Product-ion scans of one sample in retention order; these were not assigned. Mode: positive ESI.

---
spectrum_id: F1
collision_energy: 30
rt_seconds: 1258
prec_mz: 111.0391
masses: [69.9940,78.9993,88.0047,93.0023,97.0098,98.9619]
heights: [2,20,100,1,15,1]

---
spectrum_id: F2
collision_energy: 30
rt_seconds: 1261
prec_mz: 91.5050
masses: [52.0186,59.9304,65.0261,79.9969,89.0023]
heights: [50,13,6,12,100]

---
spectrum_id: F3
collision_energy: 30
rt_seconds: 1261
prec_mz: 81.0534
masses: [54.0342,54.0423,56.9651,70.0127,75.8840,79.0181,79.0546,81.0534]
heights: [10,2,60,1,1,3,2,100]

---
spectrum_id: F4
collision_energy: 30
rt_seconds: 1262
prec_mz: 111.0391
masses: [69.9940,78.9993,88.0047,97.0098,98.9616]
heights: [1,22,100,15,2]

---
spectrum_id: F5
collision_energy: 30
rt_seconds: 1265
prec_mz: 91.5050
masses: [52.0186,59.9305,79.9970,89.0023]
heights: [61,11,15,100]

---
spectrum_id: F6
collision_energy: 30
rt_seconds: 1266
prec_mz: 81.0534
masses: [54.0342,54.0423,56.9651,70.0125,79.0180,79.0546,81.0534]
heights: [17,2,50,2,2,2,100]

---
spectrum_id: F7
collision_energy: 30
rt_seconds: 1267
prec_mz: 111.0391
masses: [69.9939,78.9993,88.0047,97.0098]
heights: [1,20,100,15]

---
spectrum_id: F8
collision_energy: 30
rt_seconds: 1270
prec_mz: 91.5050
masses: [52.0186,59.9305,64.0704,65.0260,79.9969,88.0047,89.0024]
heights: [59,10,4,7,19,6,100]

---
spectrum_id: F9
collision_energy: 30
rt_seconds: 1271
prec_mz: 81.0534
masses: [54.0342,54.0422,56.9651,70.0126,79.0184,79.0545,81.0534]
heights: [11,3,61,2,3,1,100]

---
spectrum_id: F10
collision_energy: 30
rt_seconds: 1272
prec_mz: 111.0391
masses: [69.9939,78.9993,88.0047,97.0098]
heights: [2,20,100,14]

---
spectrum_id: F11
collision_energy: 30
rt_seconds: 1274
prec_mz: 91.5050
masses: [52.0185,56.9652,57.9925,59.9305,79.9968,86.9415,88.0044,89.0024]
heights: [47,4,4,11,17,4,6,100]

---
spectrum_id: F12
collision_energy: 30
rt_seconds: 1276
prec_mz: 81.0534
masses: [54.0342,56.9651,70.0125,79.0180,79.0544,81.0533]
heights: [15,59,4,3,2,100]

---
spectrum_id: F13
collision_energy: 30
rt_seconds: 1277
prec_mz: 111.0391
masses: [69.9940,78.9993,88.0047,93.0021,97.0098,98.9618]
heights: [2,20,100,1,16,1]

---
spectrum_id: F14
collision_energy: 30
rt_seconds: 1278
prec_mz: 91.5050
masses: [52.0186,59.9305,65.0263,79.9969,88.0047,89.0024]
heights: [43,10,6,18,4,100]

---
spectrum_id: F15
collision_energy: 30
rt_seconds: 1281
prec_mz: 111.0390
masses: [69.9939,78.9993,88.0047,97.0099,98.9618]
heights: [1,17,100,15,1]

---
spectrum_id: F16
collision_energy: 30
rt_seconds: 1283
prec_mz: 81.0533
masses: [54.0342,54.0423,56.9651,70.0126,70.0453,79.0179,79.0545,81.0533]
heights: [12,2,57,4,1,3,2,100]

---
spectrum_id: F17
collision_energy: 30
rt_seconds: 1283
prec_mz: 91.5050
masses: [52.0186,52.0212,59.9304,65.0261,79.9968,89.0024]
heights: [53,8,14,7,20,100]

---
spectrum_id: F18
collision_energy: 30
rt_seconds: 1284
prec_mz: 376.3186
masses: [107.9672,243.2956,250.2980,376.3190]
heights: [10,4,4,100]

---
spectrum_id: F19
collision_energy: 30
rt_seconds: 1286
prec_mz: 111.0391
masses: [69.9941,78.9993,88.0047,93.0026,97.0097,98.9619]
heights: [1,19,100,1,13,1]

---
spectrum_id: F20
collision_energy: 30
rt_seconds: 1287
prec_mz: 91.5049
masses: [52.0186,59.9304,66.0211,79.9968,86.9411,88.0046,89.0023]
heights: [35,8,3,16,5,4,100]

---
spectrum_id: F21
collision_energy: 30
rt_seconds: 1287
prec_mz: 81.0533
masses: [53.0390,54.0342,54.0421,56.9651,70.0126,79.0182,79.0544,81.0533]
heights: [1,9,1,67,2,3,2,100]

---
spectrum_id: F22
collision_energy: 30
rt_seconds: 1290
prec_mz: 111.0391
masses: [57.9352,78.9993,88.0047,97.0098,98.9613]
heights: [1,25,100,16,1]

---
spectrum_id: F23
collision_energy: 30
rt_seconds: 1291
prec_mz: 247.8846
masses: [107.9669,162.9068,242.2325]
heights: [100,16,4]

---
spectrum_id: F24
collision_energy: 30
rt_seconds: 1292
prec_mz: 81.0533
masses: [54.0342,56.9651,70.0127,79.0182,79.0547,81.0533]
heights: [17,56,3,2,1,100]

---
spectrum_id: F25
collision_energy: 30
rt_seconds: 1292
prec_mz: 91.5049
masses: [52.0185,59.9305,79.9972,86.9414,88.0048,89.0023]
heights: [57,13,11,5,7,100]

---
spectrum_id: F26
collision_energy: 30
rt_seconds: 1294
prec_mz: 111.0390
masses: [78.9993,88.0047,93.0022,97.0098,98.9618]
heights: [20,100,2,12,1]

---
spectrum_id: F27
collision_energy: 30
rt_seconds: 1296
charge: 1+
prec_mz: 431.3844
masses: [56.6866,57.7246,66.3905,78.7086,107.9668,163.5876,186.6293,257.0139]
heights: [33,34,31,40,100,39,33,39]

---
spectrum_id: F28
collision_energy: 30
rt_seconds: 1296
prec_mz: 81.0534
masses: [52.0211,54.0342,56.9651,57.9283,70.0127,78.9619,79.0183,79.0544,81.0533]
heights: [1,10,63,1,2,1,3,1,100]

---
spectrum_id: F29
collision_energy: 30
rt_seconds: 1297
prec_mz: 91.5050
masses: [52.0185,59.9305,79.9969,88.0048,89.0024]
heights: [42,3,15,5,100]

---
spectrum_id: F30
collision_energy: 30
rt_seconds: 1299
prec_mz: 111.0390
masses: [57.9349,69.9938,78.9993,88.0046,97.0098,98.9617]
heights: [1,1,23,100,13,1]

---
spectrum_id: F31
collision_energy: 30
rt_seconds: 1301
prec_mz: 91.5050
masses: [52.0186,59.9305,62.0654,65.0260,79.9970,89.0024]
heights: [48,12,4,6,19,100]

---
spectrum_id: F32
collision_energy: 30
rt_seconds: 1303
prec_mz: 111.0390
masses: [78.9992,88.0046,93.0024,97.0097]
heights: [21,100,2,14]

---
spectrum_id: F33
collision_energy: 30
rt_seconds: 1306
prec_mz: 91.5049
masses: [52.0185,59.9306,65.0264,79.9970,86.0924,86.9417,88.0051,89.0023]
heights: [48,16,5,28,4,5,10,100]

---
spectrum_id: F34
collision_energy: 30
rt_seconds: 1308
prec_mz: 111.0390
masses: [57.9351,69.9939,78.9993,88.0046,93.0027,97.0098,98.9619]
heights: [1,2,22,100,1,17,1]

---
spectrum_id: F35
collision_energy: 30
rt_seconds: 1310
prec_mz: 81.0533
masses: [54.0341,56.9651,70.0127,79.0183,79.0546,81.0533]
heights: [16,53,2,1,2,100]

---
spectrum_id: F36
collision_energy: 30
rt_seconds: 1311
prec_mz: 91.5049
masses: [52.0186,59.9304,79.9969,89.0024]
heights: [46,9,26,100]

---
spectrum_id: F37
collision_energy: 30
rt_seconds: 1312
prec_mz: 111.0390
masses: [57.9351,69.9938,78.9993,88.0047,93.0022,97.0098,98.9618]
heights: [1,2,20,100,1,14,1]

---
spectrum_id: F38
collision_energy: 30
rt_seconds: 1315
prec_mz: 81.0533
masses: [53.0388,54.0342,56.9651,61.0628,70.0127,79.0183,79.0545,81.0533]
heights: [1,11,58,1,2,2,3,100]

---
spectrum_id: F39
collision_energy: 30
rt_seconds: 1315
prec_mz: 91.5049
masses: [52.0186,59.9305,65.0260,79.9968,88.0047,89.0023]
heights: [50,11,5,16,5,100]

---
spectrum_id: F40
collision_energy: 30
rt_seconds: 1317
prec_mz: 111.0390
masses: [78.9992,88.0046,93.0026,97.0097,98.9618]
heights: [23,100,2,13,1]

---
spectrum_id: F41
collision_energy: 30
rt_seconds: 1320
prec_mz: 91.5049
masses: [52.0185,52.9822,59.9305,64.0736,79.9971,88.0047,89.0023]
heights: [46,4,12,4,14,5,100]

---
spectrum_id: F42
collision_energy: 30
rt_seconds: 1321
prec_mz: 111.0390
masses: [69.9941,78.9993,88.0047,97.0098,98.9616]
heights: [2,20,100,14,1]

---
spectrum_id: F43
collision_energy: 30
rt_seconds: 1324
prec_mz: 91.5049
masses: [52.0186,59.9305,72.9889,78.0389,79.9970,88.0046,89.0023]
heights: [48,12,5,4,21,6,100]

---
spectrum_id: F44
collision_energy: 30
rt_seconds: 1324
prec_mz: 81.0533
masses: [54.0341,56.9651,70.0127,79.0181,79.0543,81.0533]
heights: [16,50,2,2,2,100]

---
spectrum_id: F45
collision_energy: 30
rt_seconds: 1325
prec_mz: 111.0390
masses: [69.9938,78.9993,88.0047,97.0097,98.9616]
heights: [2,22,100,14,1]

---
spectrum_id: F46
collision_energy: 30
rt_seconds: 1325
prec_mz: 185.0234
masses: [84.9602,98.9619,99.9693,115.9640,116.9718,117.0744,117.9797,127.9755,139.9881,140.9960,143.9591,143.9973,161.9697,162.0081]
heights: [10,3,10,2,18,1,100,3,6,2,8,2,14,2]

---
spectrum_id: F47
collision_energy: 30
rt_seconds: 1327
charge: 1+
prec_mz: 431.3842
masses: [50.5870,51.0986,107.9669,108.9379,303.3921,313.2164,365.5428]
heights: [29,31,100,28,28,28,29]

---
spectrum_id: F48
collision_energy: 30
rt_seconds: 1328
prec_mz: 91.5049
masses: [52.0185,55.0325,56.9648,59.9304,65.0264,79.9970,88.0049,89.0023]
heights: [45,3,5,13,5,30,8,100]

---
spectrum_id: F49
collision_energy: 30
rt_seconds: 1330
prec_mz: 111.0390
masses: [57.9349,69.9939,78.9993,88.0046,93.0020,97.0097,98.9615]
heights: [1,2,23,100,1,14,1]

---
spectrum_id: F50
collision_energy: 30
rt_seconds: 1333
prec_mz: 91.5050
masses: [52.0186,56.9653,59.9305,79.9970,89.0023]
heights: [43,4,7,18,100]

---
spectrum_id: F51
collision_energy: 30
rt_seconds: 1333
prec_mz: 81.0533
masses: [53.0389,54.0342,54.0422,56.9651,70.0125,79.0182,79.0547,81.0533]
heights: [1,10,1,64,3,2,3,100]

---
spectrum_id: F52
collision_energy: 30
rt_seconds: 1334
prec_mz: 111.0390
masses: [69.9938,78.9992,88.0046,93.0023,97.0097,98.9615]
heights: [1,21,100,2,14,1]

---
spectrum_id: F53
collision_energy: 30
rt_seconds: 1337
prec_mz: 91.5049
masses: [52.0185,56.9650,57.9350,59.9304,61.0849,79.9966,88.0044,89.0024]
heights: [51,5,4,16,4,21,6,100]

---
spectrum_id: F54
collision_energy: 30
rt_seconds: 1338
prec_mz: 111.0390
masses: [69.9940,78.9993,88.0047,93.0022,97.0098,98.9612]
heights: [1,18,100,1,13,2]

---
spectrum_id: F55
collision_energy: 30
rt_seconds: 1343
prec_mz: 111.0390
masses: [69.9939,78.9993,88.0046,93.0027,97.0098,98.9617]
heights: [2,19,100,1,17,1]

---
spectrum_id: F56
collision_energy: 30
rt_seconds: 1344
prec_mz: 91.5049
masses: [52.0185,59.9305,65.0261,72.9245,74.0236,79.9972,88.0047,89.0023]
heights: [47,12,7,4,4,16,6,100]

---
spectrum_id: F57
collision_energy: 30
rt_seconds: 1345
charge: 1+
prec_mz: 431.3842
masses: [78.9823,81.0704,95.0858,107.0852,107.9669,131.0867,163.1470,173.1326,226.1816,228.1968,266.9989,423.7274]
heights: [33,78,72,48,100,41,39,87,35,65,40,37]

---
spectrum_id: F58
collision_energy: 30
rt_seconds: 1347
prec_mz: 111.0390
masses: [69.9939,78.9993,88.0046,93.0022,97.0097,98.9618]
heights: [1,18,100,1,12,2]

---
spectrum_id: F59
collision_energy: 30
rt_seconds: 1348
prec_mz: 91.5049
masses: [52.0185,58.9167,59.9305,65.0260,79.9968,89.0023]
heights: [56,4,9,8,10,100]

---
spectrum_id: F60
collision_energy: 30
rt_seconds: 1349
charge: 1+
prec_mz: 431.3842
masses: [67.0543,73.9741,81.0701,87.9978,107.9668]
heights: [39,40,47,36,100]

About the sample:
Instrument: Thermo Q Exactive Orbitrap
Preparation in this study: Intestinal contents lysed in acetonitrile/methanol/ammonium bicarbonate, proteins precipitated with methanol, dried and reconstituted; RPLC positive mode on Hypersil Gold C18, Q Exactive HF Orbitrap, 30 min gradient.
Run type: pooled QC
This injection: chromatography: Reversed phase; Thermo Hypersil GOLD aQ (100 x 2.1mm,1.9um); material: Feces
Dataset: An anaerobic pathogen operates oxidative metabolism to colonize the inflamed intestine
